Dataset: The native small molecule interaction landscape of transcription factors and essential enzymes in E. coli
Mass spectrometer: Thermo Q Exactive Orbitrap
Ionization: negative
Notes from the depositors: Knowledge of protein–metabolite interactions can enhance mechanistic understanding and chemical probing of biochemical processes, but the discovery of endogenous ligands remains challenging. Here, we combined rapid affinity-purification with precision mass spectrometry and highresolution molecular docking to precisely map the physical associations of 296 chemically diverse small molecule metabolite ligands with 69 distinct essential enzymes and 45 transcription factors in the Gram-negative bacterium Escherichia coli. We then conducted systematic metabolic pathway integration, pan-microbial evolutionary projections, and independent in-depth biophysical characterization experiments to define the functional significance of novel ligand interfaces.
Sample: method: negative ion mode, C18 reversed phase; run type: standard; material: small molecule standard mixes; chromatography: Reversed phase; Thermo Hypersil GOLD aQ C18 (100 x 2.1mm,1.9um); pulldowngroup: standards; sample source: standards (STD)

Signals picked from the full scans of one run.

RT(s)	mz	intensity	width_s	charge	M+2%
474	207.029	3.8e4	10	-	-
474	319.176	3.5e4	13	-	-
475	677.433	1.1e5	5	-	-
475	345.191	4.3e4	7	-	-
475	557.298	4.1e4	10	-	-
475	401.254	3.8e4	21	-	-
475	173.081	3.7e4	16	-	-
477	675.665	4.5e4	27	-	-
477	373.150	4.3e4	89	-	-
477	620.570	4.2e4	11	-	-
477	385.259	4.1e4	37	-	-
477	395.316	4.0e4	8	-	-
477	432.231	3.7e4	14	-	-
477	369.980	3.4e4	13	-	-
478	383.207	4.3e4	61	-	-
478	393.213	4.2e4	38	-	-
478	330.163	3.9e4	7	-	-
478	451.415	3.7e4	7	-	-
478	547.274	3.7e4	24	-	-
479	399.166	4.1e4	10	-	-
480	677.608	7.5e4	31	-	-
480	509.296	4.2e4	10	-	-
480	369.264	4.2e4	7	-	-
480	451.451	3.3e4	6	-	-
481	853.589	6.5e4	53	-	-
481	535.545	5.3e4	68	-	-
481	363.202	3.5e4	16	-	-
482	511.274	4.6e4	64	-	-
482	197.081	4.2e4	28	-	-
482	524.873	3.9e4	14	-	-
482	551.505	3.8e4	13	-	-
482	457.207	3.3e4	4	-	-
483	577.321	4.9e4	90	-	-
483	297.207	4.5e4	41	-	-
483	693.603	4.0e4	14	-	-
483	202.984	3.6e4	15	-	-
484	386.904	4.6e4	65	-	-
484	590.865	4.6e4	34	-	-
484	383.243	4.4e4	44	-	-
485	407.228	6.0e4	142	-	-
